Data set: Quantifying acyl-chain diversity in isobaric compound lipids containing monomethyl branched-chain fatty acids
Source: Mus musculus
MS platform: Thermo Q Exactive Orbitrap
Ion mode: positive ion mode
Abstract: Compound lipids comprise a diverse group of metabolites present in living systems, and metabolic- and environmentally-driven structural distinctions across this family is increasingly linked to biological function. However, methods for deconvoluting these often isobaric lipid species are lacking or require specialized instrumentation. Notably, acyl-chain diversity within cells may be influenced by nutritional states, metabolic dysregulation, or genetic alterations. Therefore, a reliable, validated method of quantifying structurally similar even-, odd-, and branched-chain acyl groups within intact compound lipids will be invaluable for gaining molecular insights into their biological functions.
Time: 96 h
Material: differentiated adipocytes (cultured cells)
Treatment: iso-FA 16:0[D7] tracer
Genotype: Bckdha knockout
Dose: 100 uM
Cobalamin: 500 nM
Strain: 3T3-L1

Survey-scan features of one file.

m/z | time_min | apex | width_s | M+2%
842.8063 | 25.69 | 1.9e6 | 7 | -
871.9154 | 25.69 | 1.7e6 | 8 | -
912.7997 | 25.69 | 1.5e6 | 9 | -
885.8594 | 25.69 | 1.0e6 | 8 | -
825.6942 | 25.69 | 4.2e5 | 6 | -
810.8225 | 25.69 | 4.1e5 | 8 | -
1679.7264 | 25.69 | 3.2e5 | 4 | -
901.9629 | 25.71 | 2.6e6 | 7 | 19
929.9949 | 25.71 | 2.4e6 | 6 | 19
887.9472 | 25.71 | 2.2e6 | 7 | 16
914.8911 | 25.71 | 2.0e6 | 9 | 15
872.9185 | 25.71 | 1.5e6 | 8 | -
900.8776 | 25.71 | 8.0e5 | 9 | -
859.9153 | 25.71 | 6.9e5 | 7 | -
940.9075 | 25.71 | 6.1e5 | 11 | -
1681.5993 | 25.71 | 3.7e5 | 4 | -
843.8827 | 25.71 | 3.5e5 | 7 | -
886.9363 | 25.71 | 3.2e5 | 3 | -
843.8945 | 25.71 | 3.2e5 | 5 | -
813.8031 | 25.72 | 2.6e6 | 9 | 16
542.5518 | 25.72 | 2.2e6 | 9 | -
887.8739 | 25.72 | 1.1e6 | 8 | -
565.5185 | 25.72 | 8.9e5 | 8 | -
873.8611 | 25.72 | 8.1e5 | 9 | 26
857.6986 | 25.72 | 6.3e5 | 8 | -
836.6872 | 25.72 | 4.1e5 | 5 | -
435.3211 | 25.72 | 4.0e5 | 26 | -
591.5336 | 25.72 | 4.0e5 | 8 | -
887.8160 | 25.73 | 9.7e5 | 9 | -
544.5313 | 25.73 | 7.6e5 | 8 | -
886.7834 | 25.75 | 1.9e6 | 6 | -
413.2656 | 25.75 | 1.5e6 | 12 | -
816.7894 | 25.75 | 9.1e5 | 7 | -
901.8921 | 25.75 | 7.6e5 | 6 | -
916.8307 | 25.75 | 7.6e5 | 15 | -
887.7444 | 25.75 | 7.0e5 | 5 | -
937.8908 | 25.75 | 3.2e5 | 6 | -
787.7871 | 25.76 | 1.1e6 | 10 | 29
893.7558 | 25.76 | 1.0e6 | 6 | 27
815.7098 | 25.76 | 6.0e5 | 5 | -
436.3414 | 25.78 | 3.3e6 | 24 | 5
950.8161 | 25.78 | 1.8e6 | 8 | -
516.5362 | 25.78 | 7.8e5 | 9 | -
678.4783 | 25.78 | 3.3e5 | 21 | -
450.3571 | 25.79 | 1.8e6 | 24 | -
856.7744 | 25.79 | 1.3e6 | 8 | -
589.5184 | 25.79 | 6.0e5 | 6 | -
865.7610 | 25.79 | 5.1e5 | 5 | -
960.8817 | 25.79 | 3.4e5 | 21 | -
931.7706 | 25.81 | 7.3e5 | 9 | -
904.9016 | 25.81 | 4.2e5 | 6 | -
937.8148 | 25.81 | 3.2e5 | 4 | -
867.7400 | 25.82 | 3.1e6 | 15 | 19
885.8016 | 25.82 | 2.7e6 | 7 | -
1716.6734 | 25.82 | 1.8e6 | 5 | 59
561.5233 | 25.82 | 1.6e6 | 9 | -
946.8780 | 25.82 | 1.0e6 | 9 | -
883.7160 | 25.82 | 5.5e5 | 7 | -
1714.5840 | 25.82 | 5.1e5 | 4 | -
896.8785 | 25.83 | 3.3e6 | 6 | 23
832.7749 | 25.83 | 2.6e6 | 9 | 21
878.8863 | 25.83 | 2.3e6 | 8 | -
868.8186 | 25.83 | 9.6e5 | 9 | -
551.6114 | 25.83 | 8.3e5 | 5 | -
905.9062 | 25.83 | 7.1e5 | 6 | -
933.9417 | 25.83 | 6.0e5 | 5 | -
919.9271 | 25.83 | 4.6e5 | 8 | -
947.9590 | 25.83 | 4.3e5 | 8 | -
216.2168 | 25.83 | 3.4e5 | 8 | -
761.7716 | 25.83 | 3.3e5 | 5 | -
922.8690 | 25.85 | 4.5e5 | 17 | -
790.6913 | 25.85 | 3.8e5 | 18 | -
563.5027 | 25.86 | 1.9e6 | 17 | -
906.7911 | 25.86 | 6.6e5 | 9 | -
1688.5654 | 25.86 | 6.6e5 | 9 | 46
970.8781 | 25.86 | 4.0e5 | 10 | -
956.8615 | 25.86 | 3.6e5 | 19 | -
868.8888 | 25.88 | 2.6e6 | 11 | -
852.8723 | 25.88 | 1.9e6 | 8 | -
1690.6564 | 25.88 | 1.6e6 | 5 | 81
533.4921 | 25.88 | 1.2e6 | 9 | -
634.4514 | 25.88 | 4.9e5 | 12 | -
564.5844 | 25.88 | 4.6e5 | 6 | -
858.7017 | 25.88 | 4.6e5 | 9 | -
452.3211 | 25.88 | 3.4e5 | 26 | -
593.6212 | 25.88 | 3.3e5 | 7 | -
905.7544 | 25.89 | 1.2e6 | 8 | -
1662.5475 | 25.89 | 8.5e5 | 5 | -
915.8140 | 25.89 | 4.9e5 | 14 | -
812.7193 | 25.89 | 4.3e5 | 6 | -
209.7128 | 25.89 | 4.3e5 | 7 | -
1664.6405 | 25.91 | 2.4e6 | 4 | 58
934.8653 | 25.91 | 2.3e6 | 8 | -
859.7865 | 25.91 | 2.0e6 | 7 | -
842.8065 | 25.91 | 8.5e5 | 7 | -
764.5731 | 25.91 | 6.9e5 | 42 | -
938.8161 | 25.91 | 5.6e5 | 11 | -
835.7937 | 25.91 | 3.1e5 | 9 | -
912.8006 | 25.92 | 1.3e6 | 7 | -
853.8758 | 25.92 | 1.1e6 | 8 | -
815.7091 | 25.94 | 9.0e5 | 6 | -
914.8163 | 25.94 | 8.3e5 | 23 | -
904.7734 | 25.95 | 1.9e6 | 6 | -
880.8320 | 25.95 | 1.5e6 | 7 | -
1709.6267 | 25.95 | 1.3e6 | 5 | 75
537.4873 | 25.95 | 1.3e6 | 8 | -
935.8705 | 25.95 | 1.1e6 | 9 | -
789.7319 | 25.95 | 1.0e6 | 8 | -
811.7166 | 25.95 | 8.4e5 | 9 | -
1754.6110 | 25.95 | 8.1e5 | 4 | 87
924.8768 | 25.95 | 5.6e5 | 6 | -
896.8467 | 25.95 | 5.5e5 | 4 | -
887.7939 | 25.95 | 4.2e5 | 5 | -
220.9597 | 25.95 | 3.7e5 | 7 | -
502.3730 | 25.95 | 3.6e5 | 5 | -
915.8500 | 25.96 | 2.2e6 | 7 | 34
507.4764 | 25.96 | 1.1e6 | 7 | -
880.7743 | 25.96 | 1.0e6 | 11 | -
763.7175 | 25.96 | 6.3e5 | 7 | -
923.8780 | 25.96 | 5.4e5 | 10 | -
1683.6090 | 25.98 | 6.3e5 | 3 | -
570.5831 | 25.98 | 3.6e5 | 5 | -
509.4923 | 25.99 | 2.3e6 | 8 | -
897.8564 | 25.99 | 2.1e6 | 9 | -
1728.5941 | 26.01 | 1.6e6 | 5 | 75
792.7069 | 26.02 | 3.2e6 | 4 | -
796.7383 | 26.02 | 3.1e6 | 3 | -
836.8421 | 26.02 | 2.1e6 | 3 | -
565.5667 | 26.02 | 5.6e5 | 8 | -
663.4534 | 26.04 | 1.7e6 | 3 | -
898.8589 | 26.04 | 1.7e6 | 9 | -
803.7826 | 26.04 | 1.2e6 | 6 | -
760.5857 | 26.04 | 1.1e6 | 9 | -
1697.6280 | 26.04 | 1.1e6 | 6 | 68
732.5512 | 26.04 | 9.9e5 | 7 | -
861.7753 | 26.04 | 9.2e5 | 7 | -
840.8027 | 26.04 | 8.9e5 | 5 | -
750.5581 | 26.04 | 8.2e5 | 6 | -
214.4558 | 26.04 | 7.8e5 | 8 | -
214.7066 | 26.04 | 5.0e5 | 8 | -
583.5563 | 26.04 | 4.5e5 | 8 | -
878.7583 | 26.05 | 3.0e6 | 9 | -
952.8340 | 26.05 | 1.6e6 | 9 | 40
931.7716 | 26.05 | 6.9e5 | 8 | -
754.7283 | 26.05 | 5.9e5 | 5 | -
587.5802 | 26.05 | 5.0e5 | 5 | -
481.4609 | 26.05 | 4.0e5 | 6 | -
544.5678 | 26.06 | 1.4e6 | 6 | -
915.8189 | 26.08 | 5.9e5 | 5 | -
1676.5628 | 26.09 | 2.8e6 | 6 | 69
852.7450 | 26.09 | 2.2e6 | 6 | -
1671.6064 | 26.09 | 9.6e5 | 5 | 100
557.5362 | 26.09 | 7.8e5 | 16 | -
1748.5671 | 26.09 | 7.5e5 | 4 | -
972.8955 | 26.11 | 2.5e6 | 8 | 21
1650.5470 | 26.11 | 2.2e6 | 6 | 64
958.8766 | 26.11 | 1.3e6 | 10 | -
1645.5925 | 26.11 | 1.2e6 | 4 | 43
207.9520 | 26.11 | 6.0e5 | 6 | -
551.6111 | 26.11 | 4.5e5 | 6 | -
930.8475 | 26.12 | 1.9e6 | 9 | -
898.8961 | 26.12 | 1.7e6 | 7 | -
986.9109 | 26.12 | 1.4e6 | 8 | -
1721.5518 | 26.12 | 1.0e6 | 6 | 79
944.8600 | 26.12 | 9.8e5 | 9 | -
839.8176 | 26.14 | 1.1e6 | 7 | -
530.5153 | 26.14 | 3.8e5 | 5 | -
1695.5345 | 26.15 | 1.8e6 | 5 | 69
1691.5820 | 26.15 | 8.2e5 | 4 | -
801.8010 | 26.15 | 3.3e5 | 5 | -
818.7232 | 26.16 | 2.3e6 | 6 | -
433.3305 | 26.16 | 3.9e5 | 33 | -
219.4496 | 26.16 | 3.1e5 | 9 | -
897.7294 | 26.18 | 2.0e6 | 9 | 29
877.7141 | 26.18 | 2.0e6 | 9 | -
1740.5210 | 26.18 | 1.6e6 | 5 | 85
556.5307 | 26.19 | 1.8e6 | 8 | -
917.8275 | 26.19 | 9.7e5 | 5 | -
1669.5212 | 26.19 | 8.5e5 | 3 | -
860.7750 | 26.19 | 6.5e5 | 9 | -
219.1987 | 26.19 | 4.3e5 | 8 | -
452.3207 | 26.19 | 4.2e5 | 5 | -
813.8028 | 26.21 | 3.0e6 | 7 | 11
908.8056 | 26.21 | 2.3e6 | 9 | -
1714.5073 | 26.21 | 2.1e6 | 7 | 80
563.5390 | 26.21 | 5.5e5 | 6 | -
1709.5487 | 26.22 | 8.7e5 | 6 | -
871.7136 | 26.24 | 3.0e6 | 9 | -
851.8564 | 26.24 | 2.9e6 | 8 | -
1684.5411 | 26.24 | 2.1e6 | 8 | -
605.5475 | 26.24 | 9.4e5 | 9 | -
212.9456 | 26.24 | 5.2e5 | 9 | -
887.7442 | 26.24 | 4.2e5 | 6 | -
833.7611 | 26.25 | 1.2e6 | 3 | -
212.6948 | 26.25 | 9.3e5 | 9 | -
851.6553 | 26.25 | 5.5e5 | 6 | -
917.8665 | 26.26 | 1.5e6 | 8 | -
537.5231 | 26.26 | 1.1e6 | 7 | -
818.7235 | 26.28 | 3.1e6 | 3 | -
792.7060 | 26.28 | 2.3e6 | 4 | -
1683.5354 | 26.28 | 1.6e6 | 8 | -
837.8443 | 26.28 | 1.2e6 | 9 | -
565.5665 | 26.28 | 6.8e5 | 15 | -
850.9414 | 26.28 | 6.0e5 | 6 | -
915.8184 | 26.28 | 4.5e5 | 9 | -
593.5974 | 26.28 | 4.0e5 | 10 | -
853.8759 | 26.29 | 1.0e6 | 7 | -
551.4434 | 26.29 | 5.3e5 | 6 | -
1657.5204 | 26.31 | 1.9e6 | 5 | 55
822.8629 | 26.31 | 1.2e6 | 6 | -
313.2729 | 26.31 | 5.3e5 | 15 | -
579.5344 | 26.32 | 2.0e6 | 6 | -
1631.5053 | 26.32 | 1.9e6 | 6 | 61
206.1910 | 26.32 | 7.7e5 | 8 | -
858.7898 | 26.32 | 5.6e5 | 26 | -
875.8255 | 26.32 | 5.0e5 | 7 | -
206.4418 | 26.34 | 3.9e5 | 8 | -
796.7358 | 26.35 | 3.1e6 | 3 | -
838.8539 | 26.35 | 3.0e6 | 3 | -
801.7665 | 26.35 | 2.7e6 | 3 | -
864.8710 | 26.35 | 2.5e6 | 3 | -
836.7671 | 26.35 | 2.3e6 | 3 | -
663.4527 | 26.35 | 2.2e6 | 3 | -
575.5027 | 26.35 | 2.2e6 | 10 | -
836.8397 | 26.35 | 2.1e6 | 4 | -
824.8744 | 26.35 | 2.1e6 | 8 | -
732.5528 | 26.35 | 1.4e6 | 3 | -
803.7823 | 26.35 | 1.4e6 | 3 | -
863.7882 | 26.35 | 9.0e5 | 4 | -
926.8154 | 26.35 | 6.4e5 | 8 | -
860.8420 | 26.35 | 6.3e5 | 3 | -
874.8226 | 26.35 | 5.5e5 | 7 | -
521.4916 | 26.35 | 5.5e5 | 5 | -
761.5869 | 26.35 | 5.1e5 | 8 | -
882.8379 | 26.36 | 3.2e6 | 9 | -
846.7022 | 26.36 | 2.1e6 | 9 | -
1639.4716 | 26.36 | 1.3e6 | 8 | -
896.8071 | 26.36 | 6.1e5 | 11 | -
618.5823 | 26.36 | 3.7e5 | 7 | -
572.5620 | 26.36 | 3.2e5 | 8 | -
794.7590 | 26.38 | 6.6e5 | 9 | -
859.7934 | 26.39 | 4.6e5 | 16 | -
796.8472 | 26.39 | 3.8e5 | 7 | -
240.2681 | 26.42 | 1.0e6 | 9 | -
591.5338 | 26.42 | 5.8e5 | 10 | -
874.8581 | 26.42 | 5.0e5 | 14 | -
940.8296 | 26.42 | 3.3e5 | 6 | -
929.8356 | 26.44 | 2.2e6 | 10 | -
918.8417 | 26.44 | 7.6e5 | 17 | -
1676.4906 | 26.44 | 4.5e5 | 4 | 60
933.7878 | 26.44 | 4.1e5 | 9 | -
869.7558 | 26.45 | 2.5e6 | 7 | 20
811.7155 | 26.45 | 8.1e5 | 8 | 19
846.7900 | 26.45 | 5.2e5 | 10 | -
495.4761 | 26.45 | 4.6e5 | 9 | -
827.7096 | 26.45 | 4.0e5 | 7 | -
768.7416 | 26.45 | 3.9e5 | 7 | -
570.5831 | 26.47 | 1.9e6 | 10 | 11
949.8985 | 26.47 | 5.4e5 | 8 | -
872.9250 | 26.47 | 3.8e5 | 6 | -
878.8865 | 26.47 | 3.6e5 | 8 | -
869.8643 | 26.47 | 3.3e5 | 8 | -
847.7570 | 26.48 | 2.3e6 | 4 | -
916.8310 | 26.48 | 2.0e6 | 10 | -
837.8447 | 26.48 | 9.2e5 | 3 | -
760.5839 | 26.48 | 8.8e5 | 3 | -
834.7505 | 26.48 | 7.9e5 | 3 | -
915.7765 | 26.48 | 7.0e5 | 7 | -
885.7309 | 26.48 | 4.7e5 | 6 | 27
733.5564 | 26.48 | 4.5e5 | 5 | -
893.7924 | 26.48 | 4.5e5 | 7 | -
766.6906 | 26.48 | 3.9e5 | 6 | -
873.7724 | 26.48 | 3.7e5 | 6 | -
800.7549 | 26.48 | 3.4e5 | 5 | -
900.8009 | 26.48 | 3.3e5 | 7 | -
523.4716 | 26.49 | 1.3e6 | 9 | -
780.7432 | 26.49 | 1.1e6 | 7 | 17
917.8688 | 26.49 | 3.7e5 | 6 | -
847.8348 | 26.51 | 1.7e6 | 7 | -
565.5185 | 26.51 | 1.0e6 | 10 | -
914.8144 | 26.51 | 6.0e5 | 6 | -
843.7409 | 26.52 | 2.0e6 | 7 | 20
843.8471 | 26.52 | 1.1e6 | 11 | -
923.8806 | 26.52 | 7.0e5 | 9 | -
871.8818 | 26.52 | 4.9e5 | 9 | -
857.8663 | 26.52 | 4.4e5 | 9 | -
859.7151 | 26.52 | 4.0e5 | 7 | 25
557.5343 | 26.52 | 3.3e5 | 9 | -
820.7747 | 26.54 | 2.3e6 | 9 | -
798.7921 | 26.54 | 1.5e6 | 7 | 19
885.8965 | 26.54 | 6.5e5 | 8 | -
611.5394 | 26.54 | 4.5e5 | 9 | -
899.9116 | 26.54 | 4.4e5 | 8 | -
974.9088 | 26.55 | 3.5e5 | 14 | -
814.8126 | 26.55 | 3.2e5 | 7 | -
860.8061 | 26.57 | 2.9e6 | 9 | -
889.7620 | 26.57 | 1.4e6 | 7 | 16
954.8462 | 26.57 | 1.1e6 | 10 | -
589.5548 | 26.57 | 9.8e5 | 9 | -
867.7776 | 26.57 | 8.4e5 | 7 | -
918.9188 | 26.57 | 4.8e5 | 8 | -
897.8591 | 26.58 | 2.1e6 | 7 | -
895.7713 | 26.58 | 9.0e5 | 9 | 24
891.8979 | 26.58 | 8.8e5 | 6 | -
913.8350 | 26.58 | 5.9e5 | 8 | -
976.9980 | 26.58 | 5.8e5 | 8 | 22
948.9661 | 26.58 | 5.0e5 | 8 | -
934.9501 | 26.58 | 4.6e5 | 7 | -
865.7639 | 26.58 | 4.3e5 | 5 | -
516.5363 | 26.60 | 1.5e6 | 9 | 9
920.9341 | 26.60 | 9.7e5 | 7 | -
962.9822 | 26.60 | 6.6e5 | 7 | 21
794.7587 | 26.60 | 6.1e5 | 7 | -
789.8032 | 26.61 | 2.2e6 | 7 | 15
369.3510 | 26.61 | 5.7e5 | 8 | -
772.7763 | 26.61 | 4.9e5 | 7 | -
952.8317 | 26.61 | 3.3e5 | 7 | -
714.6176 | 26.61 | 3.1e5 | 7 | -
933.7861 | 26.64 | 4.8e5 | 8 | -
839.7457 | 26.65 | 3.1e6 | 8 | 18
817.7643 | 26.65 | 1.6e6 | 10 | 19
895.9191 | 26.65 | 1.3e6 | 11 | -
904.8688 | 26.65 | 8.7e5 | 8 | -
887.8181 | 26.65 | 6.7e5 | 12 | -
890.8536 | 26.65 | 5.4e5 | 6 | -
900.9121 | 26.65 | 4.7e5 | 13 | -
593.6215 | 26.65 | 3.2e5 | 7 | -
871.8437 | 26.67 | 2.8e6 | 7 | -
865.8783 | 26.67 | 1.6e6 | 8 | -
936.9662 | 26.67 | 1.2e6 | 7 | 25
922.9504 | 26.67 | 1.1e6 | 7 | 23
950.9825 | 26.67 | 1.1e6 | 6 | 20
862.8215 | 26.67 | 1.1e6 | 11 | -
908.9347 | 26.67 | 8.2e5 | 8 | 25
876.8380 | 26.67 | 4.7e5 | 9 | -
855.7170 | 26.68 | 3.4e5 | 7 | -
981.9542 | 26.70 | 4.2e5 | 10 | 36
953.9218 | 26.70 | 3.5e5 | 10 | -
917.8330 | 26.71 | 1.1e6 | 9 | -
939.9054 | 26.71 | 7.5e5 | 10 | -
841.7960 | 26.71 | 5.9e5 | 8 | -
938.8935 | 26.71 | 5.2e5 | 13 | -
967.9379 | 26.71 | 4.1e5 | 10 | -
843.7407 | 26.73 | 1.1e6 | 7 | -
848.8775 | 26.73 | 6.0e5 | 7 | 20
907.7716 | 26.73 | 5.7e5 | 5 | -
837.8072 | 26.74 | 1.2e6 | 11 | -
995.9695 | 26.74 | 4.2e5 | 8 | -
878.8534 | 26.76 | 1.3e6 | 7 | 13
892.8671 | 26.76 | 9.9e5 | 6 | -
829.7018 | 26.76 | 5.6e5 | 6 | 20
822.7896 | 26.76 | 3.4e5 | 6 | -
549.4873 | 26.77 | 3.2e6 | 8 | -
791.7480 | 26.77 | 3.1e6 | 8 | 19
850.8222 | 26.77 | 1.1e6 | 7 | -
941.9228 | 26.78 | 2.6e6 | 8 | -
969.9540 | 26.78 | 2.4e6 | 8 | 24
864.8374 | 26.78 | 1.1e6 | 7 | -
899.8756 | 26.78 | 8.5e5 | 10 | -
1681.5561 | 26.78 | 4.8e5 | 5 | 64
955.9380 | 26.80 | 2.9e6 | 8 | 24
884.8538 | 26.80 | 2.5e6 | 9 | -
927.9070 | 26.80 | 2.2e6 | 8 | -
906.7894 | 26.80 | 1.3e6 | 8 | 26
830.8018 | 26.80 | 1.1e6 | 6 | -
919.8823 | 26.80 | 6.2e5 | 10 | -
801.7668 | 26.80 | 5.4e5 | 5 | -
612.5930 | 26.80 | 5.1e5 | 10 | -
1758.6418 | 26.80 | 3.7e5 | 6 | 87
822.8627 | 26.81 | 9.8e5 | 7 | 13
565.5900 | 26.83 | 5.7e5 | 10 | -
958.8768 | 26.83 | 4.3e5 | 13 | -
787.7144 | 26.84 | 1.1e6 | 7 | 15
765.7329 | 26.84 | 9.1e5 | 7 | -
523.4714 | 26.84 | 8.9e5 | 9 | -
917.8672 | 26.84 | 8.6e5 | 7 | -
858.7911 | 26.84 | 4.6e5 | 7 | -
1074.9625 | 26.84 | 4.2e5 | 19 | -
852.8360 | 26.84 | 4.1e5 | 7 | -
935.8029 | 26.86 | 6.9e5 | 11 | 25
905.9108 | 26.86 | 4.8e5 | 10 | 30
867.8502 | 26.87 | 9.4e5 | 13 | -
889.8776 | 26.87 | 8.8e5 | 12 | -
1732.6289 | 26.87 | 3.4e5 | 5 | 86
929.9225 | 26.89 | 3.0e6 | 8 | 24
915.9061 | 26.89 | 2.5e6 | 9 | 23
943.9371 | 26.89 | 2.2e6 | 9 | 25
901.8910 | 26.89 | 2.1e6 | 7 | 24
586.5779 | 26.89 | 1.9e6 | 11 | 8
893.8668 | 26.89 | 1.5e6 | 7 | 19
880.7742 | 26.89 | 1.1e6 | 7 | 26
955.8516 | 26.89 | 5.9e5 | 8 | -
1706.6118 | 26.89 | 5.0e5 | 5 | 67
874.8618 | 26.89 | 4.8e5 | 7 | -
880.9011 | 26.89 | 3.6e5 | 9 | -
928.8317 | 26.90 | 2.0e6 | 7 | -
829.8346 | 26.90 | 4.9e5 | 8 | -
858.8374 | 26.91 | 2.6e6 | 9 | -
988.9256 | 26.93 | 1.3e6 | 8 | 26
831.9217 | 26.93 | 7.5e5 | 7 | 12
